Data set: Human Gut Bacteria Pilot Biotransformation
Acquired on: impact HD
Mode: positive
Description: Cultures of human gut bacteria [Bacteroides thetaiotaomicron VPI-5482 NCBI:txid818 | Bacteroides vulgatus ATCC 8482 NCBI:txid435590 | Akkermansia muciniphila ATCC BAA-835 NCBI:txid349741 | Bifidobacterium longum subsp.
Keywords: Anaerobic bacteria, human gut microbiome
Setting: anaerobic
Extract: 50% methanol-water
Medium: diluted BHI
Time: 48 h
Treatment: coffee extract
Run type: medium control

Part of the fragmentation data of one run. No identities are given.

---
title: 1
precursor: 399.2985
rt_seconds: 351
mz: [175.005, 176.036, 283.247, 399.298]
relInt: [33, 39, 104, 1000]

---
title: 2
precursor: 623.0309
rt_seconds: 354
mz: [204.947, 228.959, 274.916, 289.927, 331.938, 351.953, 393.961, 413.972, 415.964, 455.982, 457.982, 475.983, 477.983, 540.003, 541.004, 558.015, 559.025, 623.032]
relInt: [49, 46, 39, 48, 46, 39, 162, 74, 62, 115, 37, 159, 284, 801, 79, 277, 42, 1000]

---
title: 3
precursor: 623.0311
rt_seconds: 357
mz: [274.910, 289.920, 331.939, 351.947, 353.948, 393.959, 411.967, 413.969, 415.962, 455.982, 475.985, 477.985, 478.984, 540.002, 541.008, 558.013, 559.019, 623.032]
relInt: [43, 49, 60, 40, 59, 117, 40, 83, 111, 160, 152, 223, 42, 735, 92, 266, 54, 1000]

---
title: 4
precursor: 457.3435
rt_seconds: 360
mz: [104.949, 457.343]
relInt: [19, 1000]

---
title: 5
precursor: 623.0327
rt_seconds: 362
mz: [228.961, 287.928, 291.922, 331.939, 351.950, 353.940, 393.960, 413.968, 415.961, 455.977, 475.988, 477.982, 478.989, 493.990, 540.003, 540.998, 558.013, 623.033]
relInt: [51, 55, 44, 65, 137, 52, 164, 125, 94, 101, 195, 242, 42, 42, 808, 94, 284, 1000]

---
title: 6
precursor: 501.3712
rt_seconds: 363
mz: [104.949, 184.860, 186.965, 337.089, 498.283, 501.371]
relInt: [125, 213, 121, 46, 49, 1000]

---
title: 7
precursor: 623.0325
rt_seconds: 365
mz: [184.857, 289.925, 308.933, 331.938, 351.944, 393.959, 395.957, 413.968, 415.966, 455.985, 457.984, 475.987, 476.991, 477.986, 540.005, 541.004, 558.016, 623.032]
relInt: [42, 84, 55, 114, 58, 208, 63, 144, 136, 122, 43, 171, 45, 337, 842, 72, 254, 1000]

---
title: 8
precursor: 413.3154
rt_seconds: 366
mz: [107.924, 141.063, 184.858, 215.111, 248.988, 413.316]
relInt: [61, 43, 119, 52, 42, 1000]

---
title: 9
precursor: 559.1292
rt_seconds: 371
mz: [123.001, 156.912, 184.858, 185.861, 197.051, 223.037, 224.038, 225.019, 228.961, 266.871, 299.056, 346.782, 356.055, 357.054, 559.130]
relInt: [50, 39, 178, 42, 38, 50, 51, 49, 63, 57, 44, 46, 43, 102, 1000]

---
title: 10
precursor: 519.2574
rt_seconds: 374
mz: [107.924, 176.039, 184.859, 231.041, 295.127, 517.377, 519.259]
relInt: [30, 28, 112, 30, 31, 28, 1000]

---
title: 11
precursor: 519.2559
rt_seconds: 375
mz: [104.949, 184.860, 185.861, 186.966, 239.097, 299.044, 519.258]
relInt: [36, 125, 48, 35, 27, 27, 1000]

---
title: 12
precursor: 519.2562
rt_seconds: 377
mz: [128.914, 153.014, 184.859, 186.964, 285.792, 517.374, 519.258]
relInt: [44, 25, 112, 35, 26, 50, 1000]

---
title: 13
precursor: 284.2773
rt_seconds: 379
mz: [88.028, 97.056, 102.045, 121.059, 135.080, 247.223, 284.277]
relInt: [140, 46, 77, 47, 46, 49, 1000]

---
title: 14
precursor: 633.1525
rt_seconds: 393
mz: [184.860, 185.861, 223.039, 224.040, 284.991, 286.991, 299.042, 300.048, 301.047, 346.774, 355.060, 357.055, 360.015, 361.014, 363.008, 371.088, 428.784, 633.152]
relInt: [92, 27, 30, 54, 38, 44, 39, 44, 26, 56, 71, 95, 27, 26, 26, 33, 40, 1000]

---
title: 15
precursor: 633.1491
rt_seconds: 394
mz: [104.947, 184.861, 223.038, 225.019, 284.804, 284.993, 285.990, 286.991, 300.047, 329.229, 346.779, 355.060, 357.053, 358.060, 361.012, 631.392, 631.522, 633.151]
relInt: [22, 101, 61, 32, 25, 44, 34, 44, 33, 38, 33, 45, 91, 59, 29, 25, 32, 1000]

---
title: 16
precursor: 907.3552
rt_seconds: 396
mz: [124.049, 247.140, 284.801, 689.255, 768.299, 808.335, 886.401, 887.383, 907.356]
relInt: [8, 11, 9, 8, 13, 12, 11, 18, 1000]

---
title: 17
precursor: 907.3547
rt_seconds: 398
mz: [124.046, 184.859, 205.897, 247.144, 285.798, 346.778, 446.708, 504.662, 609.611, 886.385, 887.395, 907.356]
relInt: [25, 19, 19, 55, 36, 27, 19, 17, 20, 22, 19, 1000]

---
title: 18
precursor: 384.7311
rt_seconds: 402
mz: [123.003, 182.935, 184.860, 185.859, 202.873]
relInt: [59, 58, 1000, 70, 105]

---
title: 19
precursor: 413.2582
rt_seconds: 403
mz: [104.943, 123.001, 170.975, 184.858, 188.989, 301.123, 302.125, 329.226, 330.231, 411.327, 413.258]
relInt: [54, 50, 115, 326, 145, 332, 126, 85, 57, 65, 1000]

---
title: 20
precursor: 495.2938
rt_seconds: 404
mz: [80.897, 104.948, 182.865, 184.861, 295.135, 413.255, 441.212, 495.296]
relInt: [26, 39, 37, 168, 25, 111, 23, 1000]

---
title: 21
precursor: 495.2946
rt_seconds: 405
mz: [184.857, 185.862, 223.067, 244.930, 413.259, 495.297]
relInt: [296, 85, 61, 66, 52, 1000]

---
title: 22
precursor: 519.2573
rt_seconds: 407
mz: [184.862, 185.859, 517.373, 517.453, 519.258]
relInt: [165, 26, 59, 36, 1000]

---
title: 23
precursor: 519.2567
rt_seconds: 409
mz: [184.859, 202.871, 221.057, 284.801, 517.368, 517.426, 519.258]
relInt: [103, 27, 28, 28, 50, 27, 1000]

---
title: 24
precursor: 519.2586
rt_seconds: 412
mz: [182.864, 184.862, 186.967, 196.965, 242.832, 280.862, 517.368, 519.259]
relInt: [47, 83, 54, 31, 29, 30, 64, 1000]

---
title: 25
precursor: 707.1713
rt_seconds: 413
mz: [72.993, 162.878, 184.860, 223.037, 224.037, 225.022, 228.960, 266.865, 299.044, 302.807, 346.775, 355.055, 357.058, 361.014, 366.801, 446.705, 705.517, 707.176]
relInt: [21, 23, 72, 21, 24, 21, 21, 18, 36, 25, 30, 54, 25, 21, 24, 21, 20, 1000]

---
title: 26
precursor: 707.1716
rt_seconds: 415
mz: [162.875, 167.021, 184.860, 185.858, 284.796, 298.072, 301.045, 346.782, 347.774, 356.057, 357.060, 361.023, 446.708, 504.661, 607.402, 705.453, 705.503, 707.173]
relInt: [34, 40, 96, 42, 49, 36, 37, 59, 42, 33, 32, 40, 62, 28, 47, 28, 32, 1000]

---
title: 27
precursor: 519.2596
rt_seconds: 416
mz: [123.000, 184.859, 186.967, 277.117, 284.793, 293.113, 517.373, 517.417, 519.258]
relInt: [36, 139, 67, 21, 29, 22, 36, 31, 1000]

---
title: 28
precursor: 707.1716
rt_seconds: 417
mz: [184.858, 185.862, 242.824, 244.821, 300.056, 309.117, 346.776, 357.060, 374.089, 446.706, 447.704, 495.258, 551.326, 607.392, 705.448, 707.174]
relInt: [155, 78, 55, 60, 47, 50, 52, 78, 52, 52, 64, 60, 69, 54, 53, 1000]

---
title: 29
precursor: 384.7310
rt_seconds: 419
mz: [184.859, 185.859, 202.875, 255.098, 382.389]
relInt: [1000, 107, 76, 105, 58]

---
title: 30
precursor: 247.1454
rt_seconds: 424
mz: [80.897, 107.015, 124.046, 125.051, 148.052, 184.859, 185.864]
relInt: [51, 71, 1000, 62, 265, 185, 70]
